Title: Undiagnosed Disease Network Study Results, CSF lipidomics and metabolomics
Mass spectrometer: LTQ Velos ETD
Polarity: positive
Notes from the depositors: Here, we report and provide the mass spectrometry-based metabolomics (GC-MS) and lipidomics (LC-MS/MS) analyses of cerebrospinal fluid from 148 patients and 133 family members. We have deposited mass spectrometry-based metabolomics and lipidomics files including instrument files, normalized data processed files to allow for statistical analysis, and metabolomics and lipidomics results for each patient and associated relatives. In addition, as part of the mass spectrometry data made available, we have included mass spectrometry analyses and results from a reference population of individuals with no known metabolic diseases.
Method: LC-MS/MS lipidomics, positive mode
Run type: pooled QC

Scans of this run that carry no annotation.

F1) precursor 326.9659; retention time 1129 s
215.070;10  311.941;9  326.966;999

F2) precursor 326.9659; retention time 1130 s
109.114;21  121.087;49  127.167;58  133.122;504  136.162;121  151.196;69  168.181;208  170.993;141  175.028;91  177.065;195  183.970;65  194.213;97  195.029;34  201.232;30  211.123;104  224.145;30  231.067;151  235.291;90  239.035;295  241.185;106  245.146;38  250.933;162  253.245;102  258.251;140  267.098;52  268.130;51  268.776;103  271.266;74  277.191;62  285.016;98  291.021;144  295.223;195  308.374;145  309.234;999  311.159;57  318.208;156

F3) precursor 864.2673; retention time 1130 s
123.849;22  146.983;72  147.067;45  149.045;128  163.059;26  207.034;44  221.086;84  223.064;106  225.044;73  235.242;23  237.080;596  266.999;177  281.052;309  285.009;253  299.063;166  312.380;22  341.018;499  355.070;999  359.029;204  368.759;20  415.031;61  422.020;24  429.092;88  541.079;23  621.489;148  622.490;95  623.501;33  673.355;24  745.487;64  746.490;29  747.497;38  762.130;24  771.194;26  804.538;26  805.552;30  807.513;29

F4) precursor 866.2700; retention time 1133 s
280.963;76  282.050;22  340.956;33  355.040;322  356.090;186  357.035;250  371.138;62  372.194;37  373.097;44  429.147;66  430.028;38  431.036;82  445.054;81  446.048;61  447.119;84  503.121;55  504.026;52  505.061;113  519.091;37  521.102;62  576.922;35  577.914;29  579.119;83  595.134;34  780.520;121  781.550;166  801.086;56  815.403;64  817.019;999  831.086;288

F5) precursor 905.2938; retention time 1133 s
284.274;171  341.273;141  416.269;188  474.182;129  515.773;163  609.074;332  649.370;118  683.087;217  717.602;152  718.260;126  727.530;132  743.157;345  753.259;110  755.567;100  780.563;726  782.612;116  814.558;110  817.073;999  820.833;162  830.600;293  831.450;169  838.347;124  844.822;286  845.566;226  846.679;724  847.629;299  848.783;303  857.400;182  862.961;107  875.050;184  883.473;333  886.860;97  887.676;232  888.750;110  890.552;241  896.558;103

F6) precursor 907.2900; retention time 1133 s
419.215;43  428.937;60  445.373;75  470.479;62  504.415;183  505.258;222  526.399;144  528.374;46  536.930;93  602.550;44  624.372;177  625.337;158  650.087;163  688.528;54  715.837;57  750.637;48  755.505;84  764.585;78  765.646;192  781.643;52  785.699;77  806.684;48  819.151;329  820.215;169  821.526;141  825.380;104  831.879;71  832.541;68  833.896;47  838.551;159  846.575;999  847.515;736  848.455;130  851.509;966  877.419;591  885.250;48

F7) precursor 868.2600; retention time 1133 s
92.885;225  153.077;173  189.011;211  190.810;218  237.080;615  239.078;214  282.050;304  283.046;308  323.963;207  343.015;379  355.071;356  356.071;432  357.068;999  358.072;312  398.170;179  562.359;210  649.390;173  683.280;224

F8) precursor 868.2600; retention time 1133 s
281.019;31  282.157;34  283.129;40  343.057;38  355.133;183  356.141;151  357.009;282  358.139;133  359.044;108  371.144;35  372.195;37  373.152;62  374.160;28  430.157;36  431.176;121  432.117;26  433.067;31  446.042;64  447.160;78  448.166;49  449.115;32  504.192;41  505.111;74  506.168;55  507.146;83  523.229;37  578.307;35  579.104;61  580.155;60  581.219;87  782.638;82  783.669;38  803.138;32  818.102;187  819.149;999  833.176;324

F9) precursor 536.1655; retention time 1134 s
147.066;195  149.045;358  167.056;29  221.085;129  223.064;86  225.043;23  239.095;28  281.051;999  299.062;460  326.966;125  341.018;150  344.977;110  355.070;26  359.029;70  415.037;434  503.109;26

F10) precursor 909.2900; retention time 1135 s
222.092;51  290.008;103  325.265;73  356.150;107  357.119;110  445.268;161  470.563;86  479.395;73  502.284;126  504.423;503  604.542;66  605.379;154  613.114;62  627.425;999  630.603;133  653.248;122  721.704;68  764.148;61  780.623;563  781.535;291  790.691;96  819.206;60  823.905;198  826.589;52  832.427;86  838.220;57  846.697;316  848.702;198  849.688;156  851.451;228  852.492;347  861.038;133  866.336;158  880.567;104  892.816;91  902.528;99

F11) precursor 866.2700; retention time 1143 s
281.094;46  282.143;33  283.176;43  301.237;32  341.025;27  342.945;32  355.047;342  356.072;151  357.055;249  371.078;92  372.163;25  373.074;69  429.111;54  430.092;63  431.111;69  445.189;48  446.088;49  447.081;139  503.055;69  503.922;61  505.074;139  520.152;28  521.095;33  578.238;57  579.111;91  595.179;32  780.525;411  781.510;679  801.153;45  806.556;108  807.624;74  808.718;47  815.508;72  817.059;999  831.131;261  848.536;22

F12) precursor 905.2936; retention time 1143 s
400.842;77  489.231;85  502.354;89  503.365;114  505.315;120  518.343;82  594.922;130  603.455;95  683.134;145  728.196;92  740.605;109  743.262;126  766.397;82  782.411;97  784.806;239  785.715;127  789.375;134  800.126;136  809.134;163  817.188;328  819.753;136  820.608;100  827.421;103  843.246;82  844.775;103  845.565;312  847.123;423  847.769;89  849.614;999  862.155;77  867.467;95  869.899;113  886.679;202  887.732;613  888.660;579  890.641;90

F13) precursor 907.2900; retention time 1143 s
337.374;104  360.162;93  430.174;119  504.458;184  624.266;105  625.078;195  629.671;142  655.097;197  685.102;118  688.593;158  689.551;257  721.515;108  723.601;162  727.626;126  748.624;117  760.577;90  795.638;175  796.872;158  804.596;156  806.662;460  819.160;282  822.666;156  824.060;175  825.552;92  838.705;109  846.675;390  847.616;304  848.722;190  849.946;388  850.750;262  851.615;999  852.733;102  863.470;145  871.449;122  876.778;129  889.570;411

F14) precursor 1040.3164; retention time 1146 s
729.630;182  761.241;252  780.600;428  781.573;353  806.653;536  807.679;454  864.583;179  882.542;179  913.311;188  922.641;252  924.688;277  937.248;221  942.836;202  951.177;300  952.927;275  955.686;874  956.557;627  958.707;212  965.642;182  978.256;224  980.676;999  981.693;357  982.500;469  983.473;414  984.289;283  989.015;385  990.630;249  998.989;452  1003.409;235  1005.412;260  1010.031;319  1018.699;198  1022.813;444  1023.796;361  1024.854;212  1025.988;205

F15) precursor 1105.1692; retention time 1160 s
407.743;92  673.069;90  720.765;89  740.844;89  770.602;106  772.631;259  780.680;90  785.636;158  835.907;165  846.690;91  913.886;98  953.037;95  963.580;160  974.589;222  976.484;122  987.294;89  990.837;233  991.662;266  992.677;342  994.107;155  1010.570;218  1017.404;119  1021.404;999  1038.308;100  1046.674;471  1047.742;214  1048.552;452  1055.337;128  1061.855;240  1070.314;334  1071.414;346  1076.855;191  1084.706;241  1087.966;162  1088.669;109  1097.628;102

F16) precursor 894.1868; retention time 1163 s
106.139;21  147.066;326  149.045;680  167.055;59  207.032;40  210.162;20  221.085;396  225.043;90  239.095;97  245.888;24  267.000;51  278.976;22  281.051;226  285.010;40  286.694;22  299.062;85  326.966;65  341.019;75  344.977;38  355.073;29  359.034;28  400.985;176  415.041;32  419.000;38  460.952;317  475.005;83  534.971;447  594.938;604  608.988;98  651.677;22  652.928;29  668.957;999  683.016;48

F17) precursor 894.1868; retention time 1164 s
757.026;82  771.082;25  845.100;364  857.910;37  859.143;999  861.041;153  876.518;109  877.168;471  877.848;25

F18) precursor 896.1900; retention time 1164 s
758.993;75  845.838;25  847.005;354  860.471;169  861.092;999  862.952;167  877.911;57  879.053;619

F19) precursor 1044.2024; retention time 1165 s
905.085;105  992.413;105  993.124;999  1008.992;487  1027.052;28

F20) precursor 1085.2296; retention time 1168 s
544.157;160  747.410;108  768.841;138  769.544;100  806.655;235  807.612;344  823.528;175  830.605;67  846.748;122  872.500;115  890.597;118  916.626;112  943.355;338  957.446;287  968.766;100  971.181;69  982.384;101  1001.476;812  1004.483;166  1006.618;218  1010.325;146  1012.155;177  1016.942;147  1022.788;146  1023.662;69  1024.708;198  1026.541;770  1027.549;267  1028.568;765  1034.244;120  1036.546;569  1043.602;314  1044.804;101  1048.777;132  1050.617;98  1068.469;999

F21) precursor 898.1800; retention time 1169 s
107.858;308  115.941;266  120.938;289  147.067;348  150.815;335  221.084;568  252.047;270  259.046;330  288.229;334  292.032;263  336.817;239  541.791;262  543.907;274  593.030;358  596.931;428  597.939;418  598.935;665  672.955;999

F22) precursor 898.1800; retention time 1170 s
761.118;27  773.164;21  774.237;35  775.082;72  790.116;51  791.038;175  849.042;229  863.034;486  865.159;90  879.691;52  880.991;999  881.874;39

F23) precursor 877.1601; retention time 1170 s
400.959;75  451.189;93  461.020;84  478.326;27  479.288;29  509.226;248  528.398;34  535.086;54  549.127;37  594.872;74  669.024;36  683.054;72  757.063;279  767.601;29  771.049;999  787.049;790  787.853;67  788.983;205  789.957;80  791.869;48  792.605;79  806.494;106  807.797;68  808.619;33  816.720;36  817.655;133  818.865;114  819.763;85  840.667;152  841.645;99  845.186;369  851.843;51  858.576;166  859.257;590  860.201;154  861.022;81

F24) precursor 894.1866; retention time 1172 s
756.974;28  771.016;264  786.963;546  787.951;28  808.505;25  837.489;36  838.380;28  844.992;173  859.030;279  861.062;75  875.025;21  876.482;551  877.109;999  878.053;34

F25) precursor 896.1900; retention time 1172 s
759.243;24  773.003;161  787.155;31  788.132;64  789.121;286  847.135;133  861.056;157  863.274;72  877.512;91  878.972;999  879.790;42

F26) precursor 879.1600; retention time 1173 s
477.069;25  579.377;999  610.102;23  613.341;50  669.368;191  757.215;20  759.151;40  761.420;34  771.989;86  773.074;432  781.714;26  787.107;22  788.210;90  789.124;258  791.125;35  794.569;191  806.664;27  818.998;22  821.559;30  823.465;132  830.640;21  843.579;42  847.126;126  860.573;66  861.241;238  862.391;42

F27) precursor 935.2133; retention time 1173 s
441.401;162  478.525;152  528.383;120  548.349;140  605.380;158  653.113;192  678.369;114  679.570;293  750.327;153  773.146;146  780.683;178  806.700;999  807.673;207  814.602;315  830.669;189  832.613;195  833.590;175  846.271;177  847.203;226  849.611;829  850.661;967  852.346;145  853.628;202  854.904;127  861.556;137  866.830;116  875.636;323  876.731;482  877.701;255  878.502;146  879.729;243  899.544;411  912.823;138  917.088;468  917.949;223  918.848;211

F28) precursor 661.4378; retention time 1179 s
493.251;226  549.314;836  605.376;999  661.439;482

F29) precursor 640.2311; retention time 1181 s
207.068;28  237.091;999  311.068;153  355.081;36  371.072;138  385.109;58  445.081;20  459.130;47  519.124;25  533.110;22

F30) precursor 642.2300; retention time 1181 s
237.080;999  238.080;322  239.077;422  311.099;39  313.096;29
